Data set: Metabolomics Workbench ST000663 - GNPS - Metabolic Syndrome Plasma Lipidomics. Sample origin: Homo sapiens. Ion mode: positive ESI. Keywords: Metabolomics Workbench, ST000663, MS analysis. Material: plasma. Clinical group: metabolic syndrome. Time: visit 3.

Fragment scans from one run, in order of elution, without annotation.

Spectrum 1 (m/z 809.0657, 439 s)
788.6126(999)
184.0720(991)
749.5645(455)
625.5714(303)
580.5323(145)
667.5656(140)
721.5522(118)
786.6375(100)
790.6179(83)
748.5548(63)
789.6040(63)
625.6049(56)
789.6315(45)
125.0006(34)
86.0967(31)
580.5559(30)
787.6164(30)

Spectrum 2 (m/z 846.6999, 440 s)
788.6136(999)
184.0725(336)

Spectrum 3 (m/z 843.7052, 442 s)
785.6436(999)
184.0721(337)
825.6733(58)
664.6174(58)
784.5532(55)
826.6672(50)
783.6277(43)
783.4666(41)
814.6198(39)
785.5733(38)
808.6570(29)
783.4879(27)
826.6398(27)
663.5886(22)
463.3219(21)

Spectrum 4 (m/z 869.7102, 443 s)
811.6663(999)
184.0715(259)
782.5714(58)
809.5623(36)
782.5524(22)
811.5997(22)

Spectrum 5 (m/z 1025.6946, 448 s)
1025.6896(999)
840.4740(570)
952.5982(445)
896.5372(399)
784.4105(162)
183.1384(108)
678.3752(95)
794.4686(79)
219.1764(61)
738.4191(52)
341.2457(45)
622.3196(42)
728.3476(34)
708.3882(34)
840.5248(33)
990.6792(31)
876.5999(30)
184.0693(27)
896.5979(24)
672.2858(22)
520.2380(18)
906.5825(17)
764.4265(17)
764.4578(16)
734.4368(16)
566.2504(15)
795.6453(13)
163.1139(12)
285.1834(12)

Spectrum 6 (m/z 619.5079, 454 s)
619.5076(999)
563.4413(245)
297.1501(211)
241.0829(36)
562.4462(34)
507.3817(33)
413.3468(29)
353.2108(27)
311.1635(17)
243.1012(17)
591.5214(17)
299.1705(16)
414.3556(13)
371.3329(13)
395.2683(12)
269.1486(10)

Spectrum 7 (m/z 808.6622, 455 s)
790.6564(999)
808.6589(710)
184.0732(479)
628.5970(430)
749.5074(221)
610.5839(221)
262.2523(150)
264.2673(147)
799.6473(99)
625.5195(83)
750.6401(63)
625.5499(54)
603.5301(51)
625.4976(48)
612.5931(44)
598.5632(42)
646.6072(32)
799.6664(32)
750.6061(27)
806.0255(27)
646.5894(26)
638.5768(24)
280.2636(22)
125.0006(21)

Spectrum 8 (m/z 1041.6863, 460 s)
1041.6915(999)
219.1746(398)
726.3309(133)
570.3070(127)
825.5403(120)
892.5819(105)
782.4012(90)
726.3625(90)
468.2348(84)
808.5276(76)
788.4831(75)
899.5471(68)
384.2008(63)
456.2395(57)
670.2835(52)
570.3260(48)
1006.6419(36)
904.5892(34)
899.5238(34)
163.1132(32)
892.5468(23)
825.5539(22)
825.5803(22)
203.1479(22)
339.2329(21)
602.3435(19)
456.2656(16)
199.1337(16)
288.1704(13)
602.3729(9)

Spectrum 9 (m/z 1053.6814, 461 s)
1053.6847(999)
219.1749(461)
780.4474(163)
1036.6445(132)
211.1328(100)
724.3961(97)
993.6705(88)
498.2557(67)
993.6175(55)
442.1884(52)
668.3473(51)
813.7012(50)
435.2916(47)
183.1370(45)
1018.6636(40)
328.1252(36)
369.2381(33)
924.5315(30)
787.6642(28)
696.3885(26)
640.3152(25)
602.3529(24)
506.2280(22)
752.4559(20)
470.2607(16)
425.2985(15)
933.6644(15)
219.2476(15)
836.5247(14)
163.1131(14)
203.1418(14)
808.5271(12)
546.2764(12)
534.3159(11)
668.3163(11)
442.2151(10)

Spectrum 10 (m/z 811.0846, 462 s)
751.5772(999)
627.5827(540)
750.5698(150)
184.0719(144)
808.0456(65)
626.5991(61)
364.3561(23)

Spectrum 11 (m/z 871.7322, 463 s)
813.6787(999)
184.0733(153)
871.7346(108)

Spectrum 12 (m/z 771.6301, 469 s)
771.6301(999)
630.6177(926)
612.6053(371)
753.6456(87)
753.6086(60)
710.5776(60)
184.0764(35)
264.2635(26)
262.2542(22)
754.4869(19)

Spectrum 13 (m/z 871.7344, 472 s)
813.6810(999)
184.0730(195)
871.7334(126)

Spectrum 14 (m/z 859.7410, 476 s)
801.6768(999)
184.0726(179)
859.7305(141)

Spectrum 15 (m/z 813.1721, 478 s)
184.0735(999)
801.6854(998)
802.6829(590)
813.1697(418)
764.5915(259)
765.5850(182)
794.6642(165)
794.6888(154)
753.5950(93)
640.6111(93)
632.6212(86)
600.6060(73)
264.2672(52)
640.5900(50)
124.9989(42)
185.0762(38)
631.6250(37)
616.6216(36)
265.2737(33)
614.6182(33)
641.5966(32)
802.7426(30)

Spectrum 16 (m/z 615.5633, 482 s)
580.5239(999)
615.5598(394)
341.2946(245)
579.5222(229)
314.2777(216)
340.2916(210)
315.2812(203)
313.2711(107)
598.5355(105)
316.2802(97)
342.2929(81)
339.2916(74)
578.5250(71)
342.3094(32)

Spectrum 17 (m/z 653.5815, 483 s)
653.5757(999)
620.5113(507)
59.0630(458)
635.6122(101)
356.3221(31)
337.2723(22)
355.3243(17)
298.1616(16)

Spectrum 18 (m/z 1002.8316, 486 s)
391.2824(999)
577.5138(801)
612.5549(406)
1002.8319(164)
149.0232(104)
279.1569(72)
339.2881(70)
313.2705(60)
595.5340(52)
408.3043(51)
167.0333(47)
261.1466(36)
967.7036(22)

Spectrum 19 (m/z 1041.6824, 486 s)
1041.6732(999)
731.0920(779)
219.1753(758)
899.5582(633)
899.5205(538)
730.5908(429)
514.2448(235)
782.3957(232)
752.4691(227)
670.2640(214)
658.2790(212)
620.3039(206)
838.4387(200)
825.5587(195)
744.1060(188)
732.4103(149)
838.4530(120)
458.1835(118)
163.1101(106)
620.2690(103)
577.5070(100)
391.2830(82)
744.1176(75)
726.3195(74)
696.4108(73)
899.6111(41)
714.3367(37)
602.3615(34)
564.2484(33)

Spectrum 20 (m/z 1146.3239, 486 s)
1146.3218(999)
355.0694(130)
371.1002(127)
1111.2821(113)
429.0886(109)
445.1170(102)
503.1034(36)
281.0506(27)
519.1404(23)
341.0172(22)
835.6763(19)
1095.2300(18)
577.1301(14)
266.9997(12)
299.0606(9)
221.0844(8)
415.0302(7)
1142.6199(7)
1086.6346(6)
297.0796(6)
359.0356(6)
836.1616(5)
835.1800(5)
369.1243(5)

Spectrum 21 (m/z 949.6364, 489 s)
949.6370(999)
219.1742(347)
876.5464(213)
932.6153(157)
820.4843(133)
255.1386(120)
311.2019(93)
764.4219(69)
889.6223(33)
199.0758(33)
367.2617(19)
658.3840(18)
714.4369(17)
708.3585(16)
602.3186(15)
946.6103(10)
614.3217(9)
558.2572(9)

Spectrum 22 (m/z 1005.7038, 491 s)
1005.7018(999)
932.6153(476)
311.2014(271)
876.5501(243)
255.1369(151)
219.1755(149)
820.4988(68)
988.6776(64)
423.3266(62)
820.4760(61)
988.7311(53)
367.2633(48)
988.7793(33)
764.4139(23)
199.0770(20)
837.6719(19)
658.3923(17)
583.5081(16)
609.5179(16)
988.7645(15)
282.2721(12)
988.5828(12)
945.6478(12)
904.6972(11)
838.7016(11)
306.2814(10)
714.4653(10)
658.4055(10)

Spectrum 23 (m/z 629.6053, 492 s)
629.6068(999)
372.1002(130)
356.0486(127)
219.1792(100)
265.2682(73)
262.2525(55)
265.2854(37)
263.2573(36)

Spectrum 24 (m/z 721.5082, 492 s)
580.5486(999)
580.5342(400)
59.0638(170)

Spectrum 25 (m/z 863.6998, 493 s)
863.6971(999)
804.6365(193)
837.6601(163)
654.6143(153)
778.6099(143)
804.6125(140)
680.6461(124)
846.4573(119)
640.2765(86)
776.6348(57)
680.5976(56)
805.6419(44)
184.0753(28)
654.6418(26)
846.4122(15)
778.5731(14)

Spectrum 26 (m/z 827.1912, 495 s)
815.6932(999)
816.7025(628)
184.0727(560)
827.1830(542)
778.6034(412)
779.6057(243)
654.6168(146)
655.6198(69)
632.6254(38)
798.6821(33)
654.6439(32)
614.6226(31)
185.0742(31)
632.6492(25)
797.6594(24)

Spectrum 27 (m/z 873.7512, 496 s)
815.6978(999)
184.0735(196)
873.7498(127)

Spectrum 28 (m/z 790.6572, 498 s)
184.0734(999)
605.5453(690)
493.3921(340)
517.3900(252)
773.6185(217)
491.3879(202)
185.0778(164)
601.5066(152)
601.5300(152)
400.2476(104)
491.3711(94)
308.2920(80)
385.2718(77)
731.5161(35)
575.4850(31)
489.3585(29)
467.3667(28)
467.3850(28)
95.0862(25)

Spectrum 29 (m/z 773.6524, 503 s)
773.6455(999)
632.6401(237)
632.6180(210)
614.6293(178)
755.6171(110)
184.0727(69)
383.3270(49)
264.2690(32)
391.2803(20)

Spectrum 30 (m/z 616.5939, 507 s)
616.5972(999)
581.5405(861)
262.2504(278)
599.5427(226)
580.5315(222)
342.3058(150)
314.2684(143)
341.3010(107)
313.2891(102)
343.3081(96)
315.2744(82)
283.0220(58)
313.2666(41)
